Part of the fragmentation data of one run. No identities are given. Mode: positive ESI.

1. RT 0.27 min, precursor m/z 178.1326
mass/charge	101.002	121.080	159.120	160.058	161.097	176.113	178.133
relative abundance	136	5	7	5	7	6	999

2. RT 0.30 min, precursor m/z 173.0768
mass/charge	82.025	84.079	96.037	98.052	111.041	113.068	116.076	125.984	126.096	157.947	173.077
relative abundance	20	19	18	15	12	16	12	39	18	17	999

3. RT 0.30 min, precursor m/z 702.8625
mass/charge	101.003	158.963	159.966	160.968	164.918	176.968	182.932	200.897	218.899	220.903	238.909	260.888	294.873	312.891	330.910	336.866	337.861	342.815	354.880	430.859	430.914	431.004	431.923	432.893	436.807	448.861	467.754	475.106	508.863	544.769	544.961	560.856	564.855	566.832	568.828	677.889
relative abundance	16	999	34	21	142	61	19	34	19	22	26	16	27	30	15	25	20	25	37	37	880	20	55	22	24	63	17	18	26	21	26	28	18	60	34	19

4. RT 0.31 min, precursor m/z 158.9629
mass/charge	79.019	80.014	81.014	83.062	86.083	100.074	101.002	115.034	118.024	125.007	125.096	132.076	140.880	141.050	145.052	147.078	158.963
relative abundance	153	21	152	28	32	25	62	22	23	20	23	41	24	23	23	19	999

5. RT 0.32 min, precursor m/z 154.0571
mass/charge	110.057	112.063	141.063	148.024	154.056
relative abundance	67	78	55	50	999

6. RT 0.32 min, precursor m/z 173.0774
mass/charge	97.038	128.072	149.051	154.926	155.938	157.952	173.078
relative abundance	24	17	21	50	22	17	999

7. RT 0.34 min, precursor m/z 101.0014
mass/charge	98.058	101.002
relative abundance	403	999

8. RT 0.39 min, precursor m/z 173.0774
mass/charge	84.961	96.036	102.965	113.058	125.985	129.143	130.087	149.047	155.102	155.945	167.973	173.079
relative abundance	62	96	55	72	79	103	82	75	120	164	48	999

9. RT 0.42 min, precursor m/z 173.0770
mass/charge	91.055	102.969	117.930	125.985	128.947	138.008	141.959	149.936	154.960	155.124	155.942	156.143	173.078
relative abundance	34	29	34	30	36	53	36	33	30	44	19	18	999

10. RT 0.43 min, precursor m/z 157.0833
mass/charge	79.019	115.956	125.001	139.925	157.083
relative abundance	840	43	170	50	999

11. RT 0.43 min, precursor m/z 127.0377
mass/charge	84.960	102.966	109.024	110.042	120.031	127.037
relative abundance	106	90	135	45	51	999

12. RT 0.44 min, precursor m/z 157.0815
mass/charge	79.021	84.958	97.007	113.060	115.989	116.973	126.089	139.075	140.129	146.027	157.083
relative abundance	632	66	57	82	38	130	47	63	92	73	999

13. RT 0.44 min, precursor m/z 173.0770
mass/charge	109.101	131.931	133.917	139.985	140.983	150.014	155.943	171.098	173.076
relative abundance	107	107	62	66	90	206	148	127	999

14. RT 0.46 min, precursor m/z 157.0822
mass/charge	74.929	79.019	106.989	110.007	116.973	125.000	130.046	138.020	146.040	157.081
relative abundance	51	487	53	44	46	80	37	76	53	999

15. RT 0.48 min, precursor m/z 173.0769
mass/charge	125.985	128.947	130.931	132.004	140.072	144.950	146.957	150.013	150.969	155.141	155.940	156.137	157.055	167.971	173.077
relative abundance	35	45	43	77	41	34	39	179	32	37	39	52	54	32	999

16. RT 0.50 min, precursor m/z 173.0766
mass/charge	84.961	102.969	114.081	128.953	131.913	132.000	150.014	150.985	154.932	155.070	155.107	157.944	166.982	173.078
relative abundance	38	29	26	66	19	19	36	19	31	27	93	40	26	999

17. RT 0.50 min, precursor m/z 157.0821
mass/charge	79.019	99.053	106.984	116.976	125.004	132.957	132.976	138.931	155.026	157.084
relative abundance	525	118	97	71	403	46	105	101	143	999

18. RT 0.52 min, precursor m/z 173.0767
mass/charge	83.924	84.957	94.039	109.098	122.020	125.985	126.097	128.952	140.950	142.970	143.997	149.941	150.009	154.091	154.964	155.104	155.941	173.077
relative abundance	19	24	35	32	24	49	37	62	56	27	83	33	37	68	38	35	56	999

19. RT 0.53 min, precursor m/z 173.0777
mass/charge	84.957	97.066	102.968	114.089	127.074	128.952	133.926	137.917	143.996	144.072	146.960	149.936	150.012	154.117	157.085	157.940	173.078
relative abundance	65	32	25	50	37	21	40	28	75	35	29	25	71	25	28	32	999

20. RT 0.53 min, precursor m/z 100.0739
mass/charge	81.032	96.969	100.074
relative abundance	86	105	999

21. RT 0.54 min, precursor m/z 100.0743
mass/charge	99.044	100.074	100.122
relative abundance	119	999	28

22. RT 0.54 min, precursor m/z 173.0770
mass/charge	94.057	97.041	125.959	125.983	131.933	131.995	143.994	149.938	149.960	154.088	155.111	155.943	156.106	156.965	157.941	158.095	162.000	167.967	173.079
relative abundance	122	85	89	52	96	78	185	78	41	78	85	130	159	85	89	44	89	96	999

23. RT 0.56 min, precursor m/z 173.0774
mass/charge	84.955	94.058	114.130	117.936	125.984	128.128	130.937	138.058	140.071	140.943	148.946	150.945	154.927	155.917	156.042	156.199	157.937	159.966	163.059	173.076
relative abundance	56	66	29	49	38	58	59	27	58	41	40	47	43	63	38	31	38	31	41	999

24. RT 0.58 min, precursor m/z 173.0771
mass/charge	84.958	94.051	97.033	112.953	120.977	128.947	131.930	134.936	137.098	147.021	150.018	151.936	153.956	154.119	155.950	173.075
relative abundance	30	141	53	34	72	32	40	32	61	38	76	36	34	48	74	999

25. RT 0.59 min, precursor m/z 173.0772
mass/charge	84.959	90.898	102.970	113.946	113.959	115.961	128.950	131.928	133.931	138.050	140.092	143.999	149.940	150.014	155.944	156.940	173.075
relative abundance	60	73	76	41	46	62	154	51	43	46	30	38	49	62	119	46	999

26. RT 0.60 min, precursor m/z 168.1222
mass/charge	84.959	105.956	107.070	107.858	111.079	125.010	125.984	138.051	143.910	143.996	149.016	150.090	151.075	151.097	151.987	152.060	162.004	168.122
relative abundance	150	65	65	78	61	126	122	68	61	163	78	78	109	999	95	54	61	139

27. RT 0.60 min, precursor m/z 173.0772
mass/charge	84.958	97.026	102.970	115.049	115.072	126.119	128.944	129.922	130.966	132.002	137.991	146.958	148.977	149.939	155.133	155.897	159.018	173.077
relative abundance	44	61	97	46	44	59	87	67	36	67	59	108	46	59	41	41	59	999

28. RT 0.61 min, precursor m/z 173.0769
mass/charge	79.018	87.044	92.949	94.046	111.965	125.981	128.951	131.926	132.001	138.051	143.990	149.930	157.941	173.077
relative abundance	48	35	58	38	35	46	50	40	104	35	60	38	42	999

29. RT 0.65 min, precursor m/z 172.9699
mass/charge	105.932	109.099	128.140	143.995	145.095	146.094	150.942	150.971	155.947	157.937	172.970
relative abundance	28	32	42	46	29	26	26	25	68	39	999

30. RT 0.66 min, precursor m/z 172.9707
mass/charge	84.961	89.059	97.061	99.039	103.035	115.959	126.980	127.035	128.943	130.944	131.928	132.000	132.881	133.921	144.003	147.026	149.940	150.011	151.014	154.084	155.111	155.941	157.920	157.939	172.968
relative abundance	41	38	20	35	30	34	24	27	20	27	17	27	27	23	15	19	22	19	43	38	23	60	19	24	999

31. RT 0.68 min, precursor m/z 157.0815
mass/charge	79.019	100.046	106.992	116.969	117.946	125.001	130.051	150.970	157.082
relative abundance	494	114	90	94	43	78	86	59	999

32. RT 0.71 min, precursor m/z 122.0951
mass/charge	102.014	122.094
relative abundance	105	999

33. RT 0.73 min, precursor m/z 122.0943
mass/charge	79.047	81.034	101.009	103.052	122.094
relative abundance	49	70	99	64	999

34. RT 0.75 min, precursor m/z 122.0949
mass/charge	105.066	122.096
relative abundance	49	999

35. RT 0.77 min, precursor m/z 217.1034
mass/charge	115.034	133.930	146.967	158.960	170.108	177.007	180.946	186.154	192.948	194.937	201.985	217.103
relative abundance	77	58	74	84	67	55	177	61	67	119	67	999

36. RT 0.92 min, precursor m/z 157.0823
mass/charge	79.019	92.945	98.057	106.987	111.086	115.962	116.965	124.999	128.947	133.014	136.021	140.085	150.963	157.082
relative abundance	118	49	72	135	72	59	135	76	39	92	59	82	85	999

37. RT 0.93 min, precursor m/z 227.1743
mass/charge	80.946	100.110	128.960	151.070	151.149	166.956	186.965	191.093	195.098	201.019	204.052	209.166	227.176
relative abundance	62	492	60	42	75	62	62	37	40	30	67	164	999

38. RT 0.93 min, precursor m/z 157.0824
mass/charge	79.019	111.079	114.952	116.970	128.009	130.115	139.043	141.090	143.010	144.055	157.081
relative abundance	277	100	100	158	105	76	139	115	53	91	999

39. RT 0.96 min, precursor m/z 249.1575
mass/charge	158.087	170.121	243.026	249.156
relative abundance	49	175	81	999

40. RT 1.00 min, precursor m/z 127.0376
mass/charge	84.959	98.060	108.043	109.030	110.028	114.043	127.037
relative abundance	304	89	170	349	72	146	999

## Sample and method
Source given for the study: Sediment community
Instrument: maXis
Study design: Standards and controls accompanying a study of the metabolome of Belizean sediment. The runs include pure compound standards, a resin blank and sediment extracts made with different solvents.
Sample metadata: method: maXis; material: sediment extract
Data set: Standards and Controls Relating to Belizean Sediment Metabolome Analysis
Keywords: Sediment metabolome
MassIVE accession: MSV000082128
